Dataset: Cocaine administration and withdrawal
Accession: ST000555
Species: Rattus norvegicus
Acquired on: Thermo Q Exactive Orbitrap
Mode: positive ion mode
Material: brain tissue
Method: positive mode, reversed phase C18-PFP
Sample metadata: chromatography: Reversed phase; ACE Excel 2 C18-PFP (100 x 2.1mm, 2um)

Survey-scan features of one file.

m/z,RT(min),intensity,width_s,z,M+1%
653.9,2.96,7.8e4,5,-,-
925.0,2.96,7.7e4,2,-,-
882.5,2.96,7.7e4,4,-,-
651.5,2.96,6.9e4,4,-,-
917.5,2.96,6.7e4,5,-,-
588.8,2.96,6.2e4,2,-,-
845.8,2.96,5.5e4,2,-,-
602.8,2.96,5.1e4,3,-,-
893.5,2.96,5.0e4,4,-,-
942.0,2.96,4.6e4,1,-,-
674.9,2.96,4.6e4,3,-,-
212.9,2.96,4.4e4,3,-,-
712.5,2.96,4.4e4,7,-,-
715.2,2.96,4.1e4,5,-,-
945.0,2.96,3.7e4,3,-,-
764.4,2.96,3.6e4,4,-,-
714.5,2.96,3.5e4,2,-,-
933.7,2.96,3.5e4,6,-,-
930.4,2.96,3.5e4,3,-,-
907.1,2.96,3.4e4,4,-,-
184.2,2.96,3.4e4,4,-,-
957.0,2.96,3.1e4,3,-,-
708.2,2.97,7.4e4,2,-,-
653.4,2.97,7.2e4,4,-,-
142.2,2.97,7.2e4,2,-,-
663.6,2.97,5.7e4,3,-,-
696.8,2.97,5.6e4,3,-,-
635.5,2.97,5.0e4,4,-,-
680.6,2.97,4.5e4,3,1,68
859.3,2.97,4.0e4,4,-,-
943.7,2.97,3.8e4,4,-,-
690.8,2.97,3.8e4,3,-,-
525.0,2.97,3.5e4,2,-,-
904.1,2.97,3.4e4,3,-,-
730.9,2.97,3.4e4,4,-,-
657.1,2.97,1.3e5,2,-,-
605.4,2.97,8.2e4,5,-,-
747.4,2.97,6.7e4,2,-,-
875.8,2.97,6.0e4,3,-,-
660.1,2.97,5.0e4,4,-,-
615.2,2.97,4.9e4,4,-,-
672.2,2.97,4.2e4,8,-,-
671.3,2.97,4.2e4,7,-,-
860.0,2.97,3.5e4,6,-,-
831.0,2.97,3.0e4,4,-,-
612.5,2.98,1.2e5,4,-,-
850.6,2.98,1.2e5,3,1,45
233.2,2.98,1.2e5,2,-,-
644.7,2.98,8.3e4,2,-,-
637.8,2.98,8.3e4,4,-,-
794.8,2.98,8.3e4,2,-,-
814.1,2.98,6.8e4,3,-,-
686.7,2.98,6.8e4,4,-,-
633.1,2.98,6.3e4,2,-,-
733.2,2.98,4.2e4,4,-,-
805.7,2.98,3.6e4,5,-,-
444.5,2.98,3.4e4,3,-,-
853.0,2.98,3.4e4,3,-,-
896.9,2.98,3.1e4,3,-,-
851.1,2.99,1.0e5,3,-,-
723.4,2.99,9.4e4,3,-,-
816.6,2.99,8.0e4,4,-,-
632.6,2.99,7.3e4,4,-,-
669.2,2.99,6.0e4,4,-,-
250.0,2.99,5.5e4,2,1,25
706.7,2.99,5.5e4,5,-,-
886.5,2.99,4.7e4,3,-,-
610.3,2.99,4.6e4,7,-,-
212.3,2.99,4.4e4,11,-,-
927.3,2.99,4.3e4,3,-,-
622.8,2.99,4.3e4,5,-,-
716.1,2.99,4.3e4,8,-,-
667.6,2.99,3.5e4,6,-,-
592.7,2.99,1.3e5,2,1,26
695.8,2.99,1.3e5,4,1,29
685.2,2.99,6.6e4,4,-,-
911.3,2.99,6.5e4,4,-,-
928.4,2.99,5.3e4,2,-,-
468.8,2.99,4.4e4,4,-,-
736.8,2.99,4.3e4,6,-,-
579.6,2.99,4.1e4,3,-,-
971.3,2.99,3.7e4,3,-,-
808.5,2.99,3.4e4,2,-,-
870.8,2.99,3.3e4,6,-,-
766.0,2.99,3.2e4,2,-,-
484.6,2.99,3.0e4,3,-,-
708.6,3.00,1.4e5,2,1,42
531.9,3.00,1.1e5,2,-,-
611.6,3.00,7.4e4,2,-,-
843.2,3.00,6.3e4,2,1,43
809.5,3.00,6.1e4,2,1,78
684.6,3.00,5.4e4,4,-,-
637.2,3.00,5.4e4,3,-,-
721.9,3.00,5.1e4,5,-,-
606.9,3.00,5.1e4,6,-,-
632.4,3.00,4.8e4,6,-,-
969.8,3.00,4.3e4,8,-,-
800.3,3.01,9.2e4,2,1,56
546.0,3.01,7.8e4,2,-,-
699.2,3.01,5.9e4,3,-,-
598.0,3.01,5.6e4,2,-,-
710.4,3.01,4.7e4,7,-,-
762.5,3.01,3.9e4,6,-,-
912.8,3.01,3.2e4,3,-,-
728.8,3.01,1.4e5,4,-,-
971.8,3.01,1.0e5,4,-,-
784.2,3.01,7.8e4,3,-,-
841.3,3.01,6.1e4,2,-,-
732.5,3.01,4.2e4,4,-,-
625.4,3.01,3.6e4,2,-,-
944.0,3.01,3.5e4,4,-,-
94.4,3.01,3.4e4,5,-,-
804.1,3.01,3.3e4,4,-,-
931.1,3.01,3.2e4,6,-,-
279.1,3.02,1.0e5,2,-,-
627.3,3.02,6.2e4,2,-,-
280.2,3.02,5.5e4,2,-,-
815.5,3.02,4.7e4,5,-,-
836.8,3.02,4.4e4,3,1,56
827.3,3.02,3.6e4,8,-,-
527.4,3.02,3.4e4,2,-,-
664.3,3.02,3.4e4,2,-,-
718.6,3.02,3.2e4,4,-,-
609.1,3.03,1.1e5,5,-,-
729.7,3.03,1.1e5,5,-,-
813.1,3.03,9.0e4,2,-,-
216.2,3.03,8.7e4,2,-,-
597.5,3.03,8.5e4,4,-,-
711.1,3.03,6.3e4,2,-,-
628.6,3.03,6.2e4,3,-,-
922.9,3.03,4.7e4,2,-,-
660.6,3.03,4.4e4,2,-,-
693.0,3.03,4.1e4,2,-,-
630.4,3.03,3.9e4,5,-,-
716.4,3.03,3.6e4,5,1,48
317.2,3.03,2.9e4,2,-,-
730.4,3.03,6.7e4,3,1,71
673.1,3.03,6.4e4,4,-,-
608.2,3.03,5.2e4,4,-,-
769.5,3.03,4.5e4,2,-,-
612.3,3.03,4.5e4,4,-,-
775.2,3.03,4.4e4,4,-,-
602.1,3.03,4.2e4,2,-,-
685.9,3.03,4.1e4,3,-,-
611.2,3.03,3.8e4,2,-,-
839.4,3.03,3.7e4,2,-,-
746.6,3.03,3.3e4,2,-,-
333.2,3.03,3.1e4,2,-,-
346.2,3.04,7.9e4,2,-,-
756.7,3.04,7.4e4,3,-,-
571.5,3.04,5.9e4,2,-,-
347.2,3.04,5.8e4,2,-,-
576.4,3.04,5.4e4,3,-,-
688.8,3.04,5.4e4,2,-,-
631.5,3.04,5.0e4,4,-,-
642.7,3.04,4.9e4,2,-,-
591.2,3.04,4.7e4,4,-,-
629.4,3.04,4.3e4,3,-,-
563.9,3.04,4.0e4,2,-,-
573.9,3.04,3.9e4,2,-,-
807.7,3.04,3.9e4,4,-,-
751.3,3.04,3.7e4,3,-,-
810.7,3.04,3.4e4,5,-,-
650.7,3.04,3.4e4,4,-,-
791.0,3.04,3.4e4,4,-,-
944.6,3.04,3.2e4,8,-,-
901.1,3.04,3.1e4,5,-,-
225.2,3.04,3.1e4,3,-,-
930.2,3.04,3.1e4,2,-,-
779.3,3.05,5.3e4,6,-,-
782.5,3.05,5.3e4,3,1,63
643.7,3.05,5.0e4,4,-,-
840.4,3.05,5.0e4,4,-,-
646.0,3.05,4.2e4,2,-,-
803.0,3.05,4.2e4,3,-,-
707.6,3.05,4.1e4,9,-,-
348.3,3.05,4.1e4,2,-,-
804.6,3.05,3.9e4,9,-,-
503.2,3.05,3.4e4,3,-,-
790.0,3.05,3.2e4,3,-,-
897.4,3.06,7.8e4,2,-,-
678.5,3.06,7.5e4,2,-,-
938.7,3.06,4.6e4,3,-,-
806.6,3.06,4.1e4,2,-,-
274.1,3.06,3.7e4,1,-,-
838.3,3.06,3.3e4,3,-,-
704.5,3.06,3.1e4,2,-,-
548.5,3.06,1.2e5,3,1,24
666.5,3.06,1.1e5,2,-,-
854.5,3.06,7.9e4,4,-,-
211.2,3.06,6.6e4,4,-,-
766.8,3.06,4.7e4,5,-,-
958.4,3.06,4.6e4,5,-,-
657.4,3.06,3.6e4,3,-,-
623.5,3.06,3.4e4,4,-,-
322.2,3.06,3.0e4,3,-,-
772.7,3.07,8.9e4,2,-,-
793.7,3.07,6.1e4,3,-,-
972.7,3.07,5.7e4,2,-,-
931.1,3.07,4.9e4,6,-,-
